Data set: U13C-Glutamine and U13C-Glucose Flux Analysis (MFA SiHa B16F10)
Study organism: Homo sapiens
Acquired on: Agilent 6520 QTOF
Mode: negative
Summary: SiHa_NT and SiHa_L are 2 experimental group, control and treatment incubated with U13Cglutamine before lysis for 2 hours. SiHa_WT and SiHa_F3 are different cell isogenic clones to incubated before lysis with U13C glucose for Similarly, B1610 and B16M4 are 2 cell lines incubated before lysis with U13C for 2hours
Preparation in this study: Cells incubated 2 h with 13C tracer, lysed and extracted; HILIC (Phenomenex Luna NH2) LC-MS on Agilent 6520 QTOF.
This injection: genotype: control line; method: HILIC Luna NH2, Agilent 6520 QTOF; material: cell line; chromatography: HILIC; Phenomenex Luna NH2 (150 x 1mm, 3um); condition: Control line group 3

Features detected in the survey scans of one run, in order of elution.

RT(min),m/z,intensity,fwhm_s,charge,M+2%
11.00,392.936,1.2e3,20,-,-
11.00,90.019,1.1e3,13,-,-
11.02,462.916,1.6e3,9,-,-
11.02,302.948,1.1e3,16,-,-
11.03,522.935,2.5e3,8,-,-
11.03,418.909,1.6e3,20,-,-
11.03,442.135,1.6e3,39,-,-
11.03,92.035,1.1e3,15,-,-
11.03,247.985,1.1e3,14,-,-
11.05,221.052,2.6e3,21,-,-
11.05,710.883,1.3e3,8,-,-
11.05,384.950,1.2e3,15,-,-
11.07,138.035,1.5e3,15,-,-
11.07,236.063,1.4e3,11,-,-
11.07,156.026,1.2e3,26,-,-
11.07,340.050,1.2e3,30,-,-
11.07,199.010,1.1e3,17,-,-
11.08,386.940,1.9e3,114,-,-
11.08,462.925,1.5e3,12,-,-
11.08,880.020,1.3e3,130,-,-
11.08,314.966,1.2e3,23,-,-
11.10,552.028,1.2e3,8,-,-
11.12,304.938,1.6e3,60,-,-
11.12,320.969,1.5e3,12,-,-
11.12,792.881,1.3e3,8,-,-
11.13,582.871,1.1e3,11,-,-
11.15,548.946,1.1e3,15,-,-
11.15,664.867,1.1e3,18,-,-
11.17,628.882,2.0e3,16,-,-
11.17,715.022,1.7e3,11,-,-
11.17,626.909,1.6e3,8,-,-
11.17,373.012,1.3e3,15,-,-
11.18,330.998,1.4e3,14,-,-
11.18,347.019,1.1e3,43,-,-
11.20,298.101,2.4e3,33,-,-
11.20,634.032,1.2e3,7,-,-
11.20,652.872,1.1e3,5,-,-
11.22,732.881,1.5e3,31,-,-
11.22,211.072,1.2e3,5,-,-
11.22,494.991,1.1e3,10,-,-
11.23,412.999,1.4e3,12,-,-
11.23,384.955,1.2e3,18,-,-
11.23,202.042,1.1e3,13,-,-
11.23,272.105,1.1e3,4,-,-
11.25,468.942,2.0e3,19,-,-
11.25,626.918,2.0e3,4,-,-
11.25,500.908,1.1e3,17,-,-
11.27,544.921,2.1e3,36,-,-
11.27,320.973,1.5e3,46,-,-
11.27,236.066,1.3e3,12,-,-
11.27,217.101,1.2e3,40,-,-
11.27,648.906,1.2e3,13,-,-
11.28,704.854,1.6e3,6,-,-
11.28,706.850,1.4e3,13,-,-
11.28,650.883,1.3e3,15,-,-
11.28,630.939,1.2e3,5,-,-
11.28,165.045,1.1e3,6,-,-
11.30,715.033,2.7e3,6,-,-
11.30,396.968,1.9e3,55,-,-
11.30,418.909,1.5e3,38,-,-
11.30,307.115,1.4e3,33,-,-
11.30,495.000,1.3e3,8,-,-
11.30,418.962,1.2e3,45,-,-
11.30,610.955,1.1e3,12,-,-
11.32,657.998,1.6e3,9,-,-
11.33,391.288,3.5e3,125,-,-
11.33,599.232,2.3e3,64,-,-
11.33,814.872,1.2e3,5,-,-
11.33,291.098,1.2e3,10,-,-
11.33,523.945,1.1e3,14,-,-
11.33,484.990,1.1e3,18,-,-
11.35,380.106,1.3e3,10,-,-
11.35,546.908,1.3e3,14,-,-
11.35,690.961,1.2e3,5,-,-
11.35,533.986,1.1e3,28,-,-
11.35,816.863,1.1e3,12,-,-
11.37,146.028,2.5e3,53,-,-
11.37,118.969,2.0e3,69,-,-
11.37,60.018,1.7e3,76,-,-
11.37,708.901,1.5e3,15,-,-
11.37,389.308,1.3e3,19,-,-
11.37,272.100,1.3e3,53,-,-
11.37,652.879,1.1e3,15,-,-
11.37,211.069,1.1e3,13,-,-
11.37,730.897,1.1e3,20,-,-
11.38,402.989,1.4e3,32,-,-
11.38,816.873,1.2e3,12,-,-
11.38,610.944,1.1e3,17,-,-
11.40,59.085,1.7e3,30,-,-
11.40,705.978,1.3e3,8,-,-
11.40,528.964,1.3e3,12,-,-
11.40,560.973,1.3e3,26,-,-
11.40,474.939,1.2e3,34,-,-
11.40,898.858,1.2e3,19,-,-
11.40,446.962,1.1e3,13,-,-
11.42,720.938,1.3e3,17,-,-
11.42,143.106,1.1e3,39,-,-
11.42,384.950,1.1e3,14,-,-
11.43,468.941,1.8e3,7,-,-
11.43,652.887,1.3e3,15,-,-
